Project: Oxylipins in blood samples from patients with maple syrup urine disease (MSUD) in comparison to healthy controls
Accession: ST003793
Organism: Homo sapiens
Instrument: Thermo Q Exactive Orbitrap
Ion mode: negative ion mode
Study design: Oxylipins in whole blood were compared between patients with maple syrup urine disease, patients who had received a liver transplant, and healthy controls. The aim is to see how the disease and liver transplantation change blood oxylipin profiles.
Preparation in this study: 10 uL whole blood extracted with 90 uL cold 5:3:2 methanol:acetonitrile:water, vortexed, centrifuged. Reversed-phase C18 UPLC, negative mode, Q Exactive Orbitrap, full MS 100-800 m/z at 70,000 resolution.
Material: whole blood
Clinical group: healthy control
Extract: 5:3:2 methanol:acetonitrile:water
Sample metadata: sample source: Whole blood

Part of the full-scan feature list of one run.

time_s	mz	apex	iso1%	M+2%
102	149.054	9.5e4	-	-
102	173.056	8.9e4	-	-
102	248.115	8.5e4	-	-
102	217.073	8.5e4	-	-
102	207.125	7.2e4	-	-
102	124.058	7.0e4	-	-
102	216.124	6.8e4	-	-
102	203.057	6.7e4	-	-
102	348.043	6.3e4	-	-
102	270.146	6.1e4	-	-
102	132.019	6.0e4	-	-
103	259.120	1.0e5	-	-
103	480.797	2.0e5	-	-
103	201.077	1.6e5	-	-
103	174.077	1.4e5	-	-
103	249.136	1.1e5	-	-
103	135.030	1.0e5	-	-
103	171.027	9.8e4	-	-
103	209.093	9.2e4	-	-
103	226.119	8.6e4	-	-
103	275.152	7.0e4	-	-
103	524.939	6.3e4	-	-
103	159.067	4.9e5	-	-
103	131.035	4.7e5	-	-
103	153.066	4.7e5	-	-
103	175.062	4.4e5	-	-
103	182.093	4.4e5	-	-
103	143.045	4.4e5	-	-
103	164.046	4.2e5	-	-
103	206.093	4.0e5	-	-
103	133.051	3.9e5	-	-
103	180.077	3.9e5	-	-
103	198.088	3.9e5	-	-
103	149.046	3.9e5	-	-
103	205.109	3.8e5	-	-
103	190.098	3.7e5	-	-
103	171.067	3.7e5	-	-
103	152.045	3.7e5	-	-
103	191.093	3.6e5	-	-
103	203.093	3.6e5	-	-
103	236.104	3.3e5	-	-
103	157.051	3.2e5	-	-
103	179.082	3.1e5	-	-
103	222.088	3.0e5	-	-
103	160.051	2.9e5	-	-
103	192.077	2.8e5	-	-
103	146.071	2.6e5	-	-
103	171.077	2.5e5	-	-
103	105.044	2.4e5	-	-
103	169.061	2.3e5	-	-
103	224.104	2.2e5	-	-
103	210.088	2.2e5	-	-
103	187.062	2.2e5	-	-
103	138.030	2.2e5	-	-
103	156.066	2.2e5	-	-
103	134.071	2.2e5	-	-
103	188.082	2.1e5	-	-
103	237.099	2.1e5	-	-
103	151.061	2.1e5	-	-
103	193.072	2.0e5	-	-
103	219.088	1.9e5	-	-
103	235.120	1.8e5	-	-
103	152.082	1.8e5	-	-
103	205.073	1.8e5	-	-
103	173.046	1.5e5	-	-
103	191.057	1.5e5	-	-
103	192.114	1.5e5	-	-
103	181.061	1.4e5	-	-
103	245.104	1.3e5	-	-
103	149.035	1.3e5	-	-
103	172.062	1.3e5	-	-
103	176.046	1.3e5	-	-
103	242.115	1.3e5	-	-
103	231.125	1.2e5	-	-
103	204.088	1.2e5	-	-
103	182.056	1.2e5	-	-
103	218.104	1.2e5	-	-
103	168.041	1.2e5	-	-
103	208.072	1.1e5	-	-
103	263.115	1.1e5	-	-
103	190.061	1.1e5	-	-
103	162.077	1.1e5	-	-
103	198.078	1.1e5	-	-
103	194.056	1.1e5	-	-
103	170.056	1.0e5	-	-
103	161.071	1.0e5	-	-
103	156.085	1.0e5	-	-
103	214.073	1.0e5	-	-
103	214.083	1.0e5	-	-
103	181.072	1.0e5	-	-
103	220.084	1.0e5	-	-
103	234.099	9.9e4	-	-
103	250.120	9.9e4	-	-
103	158.071	9.5e4	-	-
103	227.104	9.5e4	-	-
103	200.093	9.3e4	-	-
103	232.109	9.1e4	-	-
103	249.099	9.1e4	-	-
103	167.045	9.0e4	-	-
103	223.083	8.8e4	-	-
103	176.056	8.7e4	-	-
103	165.040	8.4e4	-	-
103	242.105	8.2e4	-	-
103	140.034	7.7e4	-	-
103	266.151	7.5e4	-	-
103	202.083	7.2e4	-	-
103	150.946	6.9e4	-	-
103	231.099	6.8e4	-	-
103	172.097	6.7e4	-	-
103	106.043	6.4e4	-	-
103	115.014	6.4e4	-	-
104	223.120	1.1e5	-	-
104	153.030	9.5e4	-	-
104	206.967	6.2e4	-	-
104	194.927	7.7e4	-	-
105	260.115	9.5e4	-	-
105	147.030	6.3e4	-	-
105	144.922	9.7e4	-	-
105	239.115	6.7e4	-	-
105	130.058	6.1e4	-	-
106	286.132	5.7e4	-	-
107	231.088	8.5e4	-	-
107	232.084	7.7e4	-	-
107	262.131	6.6e4	-	-
107	221.104	2.5e5	-	-
107	215.093	1.7e5	-	-
107	179.101	1.5e5	-	-
107	228.089	8.5e4	-	-
107	139.061	8.3e4	-	-
107	343.973	7.1e4	-	-
107	275.152	7.0e4	-	-
107	116.931	6.7e4	-	-
107	117.044	9.9e4	-	-
107	256.120	7.6e4	-	-
107	329.031	6.8e4	-	-
108	158.035	6.7e4	-	-
108	219.125	1.1e5	-	-
108	118.965	1.1e5	-	-
108	606.188	8.2e4	-	-
108	559.903	7.6e4	-	-
108	286.921	6.6e4	-	-
108	212.094	6.6e4	-	-
108	128.009	6.3e4	-	-
108	277.131	6.2e4	-	-
108	106.043	6.0e4	-	-
108	148.918	1.5e5	-	-
108	159.938	8.2e4	-	-
108	191.947	7.7e4	-	-
108	248.115	6.0e4	-	-
108	122.984	5.9e4	-	-
108	231.932	5.8e4	-	-
109	133.059	8.2e4	-	-
109	165.055	1.8e5	-	-
109	185.081	1.4e5	-	-
109	156.056	1.0e5	-	-
110	116.931	6.3e4	-	-
110	124.058	5.1e4	-	-
110	236.878	5.3e4	-	-
111	210.077	2.3e5	-	-
111	184.062	6.6e4	-	-
111	183.067	6.6e4	-	-
111	225.089	6.1e4	-	-
111	167.045	6.0e4	-	-
111	218.112	5.0e4	-	-
111	107.037	1.1e5	-	-
111	130.058	5.5e4	-	-
111	375.120	1.3e5	-	-
111	211.097	5.1e4	-	-
112	186.078	1.8e5	-	-
112	577.914	6.0e4	-	-
112	100.003	5.8e4	-	-
112	114.933	5.0e5	-	-
112	255.088	3.5e5	-	-
112	118.926	3.2e5	-	-
112	194.923	1.1e5	-	-
112	348.043	6.0e4	-	-
112	275.152	5.3e4	-	-
112	286.970	4.8e4	-	-
112	303.003	4.6e4	-	-
112	208.953	7.4e4	-	-
112	688.998	4.9e4	-	-
113	196.894	7.9e4	-	-
113	102.932	5.5e4	-	-
113	579.027	5.3e4	-	-
113	127.872	5.1e4	-	-
113	168.988	2.8e5	-	-
113	196.885	2.0e5	-	-
113	212.979	1.3e5	-	-
113	216.918	6.3e4	-	-
113	154.990	5.6e4	-	-
113	452.802	5.2e4	-	-
114	385.170	1.6e5	-	-
114	154.897	9.5e4	-	-
114	377.136	7.2e4	-	-
114	344.012	6.1e4	-	-
114	160.935	2.6e5	-	-
114	165.836	1.3e5	-	-
114	164.071	1.0e5	-	-
114	246.886	7.3e4	-	-
114	594.877	6.7e4	-	-
114	197.807	6.7e4	-	-
114	195.810	6.4e4	-	-
114	156.915	5.5e4	-	-
114	238.072	3.7e5	-	-
114	136.893	1.2e5	-	-
114	136.931	1.1e5	-	-
114	172.097	6.3e4	-	-
114	141.055	4.9e4	-	-
115	163.839	1.3e5	-	-
115	153.091	1.1e5	-	-
115	118.931	1.0e5	-	-
115	172.991	8.4e4	-	-
115	131.089	6.0e4	-	-
115	329.031	5.3e4	-	-
115	198.885	4.6e4	-	-
115	275.152	4.4e4	-	-
115	181.053	1.3e5	-	-
115	425.146	9.3e4	-	-
115	161.071	6.8e4	-	-
115	227.093	5.0e4	-	-
115	183.897	9.3e4	-	-
115	443.920	9.1e4	-	-
115	150.946	8.7e4	-	-
115	524.939	5.8e4	-	-
115	376.044	4.8e4	-	-
115	248.961	4.4e4	-	-
116	270.078	1.4e5	-	-
116	177.040	9.3e4	-	-
116	457.091	9.1e4	-	-
116	443.077	8.8e4	-	-
116	315.135	8.2e4	-	-
116	114.055	7.3e4	-	-
116	459.051	5.9e4	-	-
116	241.108	5.9e4	-	-
116	361.874	4.6e4	-	-
116	116.070	4.2e5	-	-
116	112.050	1.8e5	-	-
116	116.931	5.9e4	-	-
116	215.103	5.0e4	-	-
116	259.023	5.3e4	-	-
117	202.090	5.0e5	-	-
117	478.187	5.6e4	-	-
117	207.051	1.6e5	-	-
117	343.973	7.4e4	-	-
117	441.309	5.2e4	-	-
117	146.922	3.5e5	-	-
117	696.773	1.4e5	58	-
117	159.938	6.7e4	-	-
117	180.859	5.7e4	-	-
117	492.924	4.5e4	-	-
118	485.167	1.2e5	-	-
118	212.002	1.2e5	-	-
118	516.203	7.7e4	-	-
118	254.067	4.9e5	15	-
118	286.921	5.1e4	-	-
118	210.950	5.0e4	-	-
118	534.213	4.6e4	-	-
118	560.182	4.3e4	-	-
119	116.931	6.2e4	-	-
119	132.980	5.1e4	-	-
119	161.045	2.0e5	-	-
119	469.140	8.4e4	-	-
119	200.880	4.5e4	-	-
119	199.006	2.7e5	-	-
119	139.907	9.2e4	-	-
120	130.982	3.0e5	-	-
120	153.946	6.7e4	-	-
120	160.961	5.9e4	-	-
120	145.061	5.4e4	-	-
120	216.124	6.2e4	-	-
120	202.108	5.2e4	-	-
120	120.953	4.5e4	-	-
121	146.024	6.0e4	-	-
121	403.951	5.9e4	-	-
121	152.034	2.8e5	-	-
121	228.088	1.2e5	-	-
121	116.923	6.5e4	-	-
121	242.997	5.6e4	-	-
121	450.192	5.4e4	-	-
121	197.807	5.2e4	-	-
121	170.832	4.6e4	-	-
121	140.034	4.3e4	-	-
121	343.973	7.5e4	-	-
121	232.998	5.9e4	-	-
121	195.810	4.8e4	-	-
121	155.943	4.5e4	-	-
122	217.042	8.5e4	-	-
122	482.160	5.4e4	-	-
122	232.059	5.4e4	-	-
122	132.065	4.5e4	-	-
122	118.058	6.1e4	-	-
122	187.888	4.6e4	-	-
122	142.924	4.2e4	-	-
122	261.914	9.7e4	-	-
122	216.853	5.9e4	-	-
122	161.885	4.7e4	-	-
122	100.003	4.6e4	-	-
123	617.738	3.1e5	51	-
123	192.928	2.9e5	-	-
123	166.923	2.1e5	-	-
123	137.023	1.6e5	-	-
123	389.092	7.7e4	-	-
123	328.059	7.7e4	-	-
123	306.060	7.6e4	-	-
123	116.938	7.1e4	-	-
123	116.924	5.6e4	-	-
123	107.049	5.4e4	-	-
123	184.915	5.1e4	-	-
123	222.878	4.4e4	-	-
123	343.140	3.5e5	17	-
123	460.176	2.8e5	-	-
123	217.017	2.1e5	-	-
123	190.887	5.6e4	-	-
123	354.910	4.6e4	-	-
123	177.859	4.3e4	-	-
123	323.885	1.1e5	-	-
123	333.111	8.2e4	-	-
123	710.351	5.4e4	69	-
123	126.929	4.9e4	-	-
123	543.282	4.7e4	-	-
123	620.205	4.4e4	-	-
124	151.039	3.8e5	-	-
124	222.933	5.9e4	-	-
124	272.089	6.9e4	-	-
125	225.069	1.4e5	-	-
125	116.931	6.8e4	-	-
125	176.951	4.6e4	-	-
125	193.926	4.1e5	-	-
125	143.070	3.5e5	-	-
125	141.091	2.3e5	-	-
125	209.079	1.5e5	-	-
125	359.990	1.3e5	-	-
125	330.193	8.9e4	-	-
125	511.257	8.0e4	-	-
125	143.034	6.3e4	-	-
125	174.886	6.1e4	-	-
125	165.018	5.8e4	-	-
125	398.180	5.0e4	-	-
125	188.092	4.6e4	-	-
125	304.061	4.5e4	-	-
125	268.869	4.4e4	-	-
125	454.163	1.5e5	-	-
125	125.096	8.9e4	-	-
125	461.180	6.5e4	-	-
125	492.203	5.8e4	-	-
125	307.908	4.8e4	-	-
125	451.125	4.4e4	-	-
126	133.013	4.5e4	-	-
126	160.975	1.7e5	-	-
126	474.192	1.3e5	-	-
126	769.252	6.4e4	-	-
126	273.125	9.5e4	-	-
126	127.039	7.7e4	-	-
126	153.091	6.8e4	-	-
126	419.147	6.2e4	-	-
127	297.135	2.8e5	20	-
127	189.113	1.3e5	-	-
127	224.563	9.5e4	-	-
127	445.191	4.6e4	-	-
127	331.995	4.4e4	-	-
127	439.161	1.2e5	-	-
127	174.055	8.9e4	-	-
127	130.065	6.3e4	-	-
127	160.975	1.7e5	-	-
128	201.022	1.2e5	-	-
128	240.088	4.3e4	-	-
129	560.182	1.5e5	27	-
129	574.205	8.0e4	-	-
129	253.018	6.7e4	-	-
129	417.131	6.0e4	-	-
129	608.310	5.5e4	-	-
129	116.924	4.5e4	-	-
129	165.040	2.1e5	-	-
129	243.124	1.1e5	-	-
129	483.912	1.0e5	-	-
129	349.202	9.8e4	-	-
129	308.099	4.6e4	-	-
130	211.046	3.3e5	-	-
130	194.045	1.9e5	-	-
130	269.151	1.9e5	-	-
130	223.007	1.2e5	-	-
130	591.320	1.1e5	-	-
130	589.304	1.1e5	-	-
130	361.971	8.1e4	-	-
130	227.092	7.5e4	-	-
130	222.077	5.4e4	-	-
130	678.210	5.3e4	-	-
130	693.869	1.4e5	69	-
130	343.086	5.4e4	-	-
130	113.059	5.0e4	-	-
130	149.008	4.4e4	-	-
130	127.039	8.1e4	-	-
131	238.077	2.2e5	30	-
131	135.044	8.4e4	-	-
131	343.978	6.3e4	-	-
131	165.091	4.7e4	-	-
131	224.062	3.9e5	-	-
131	381.107	2.0e5	15	-
131	609.254	7.7e4	-	-
131	273.134	4.5e4	-	-
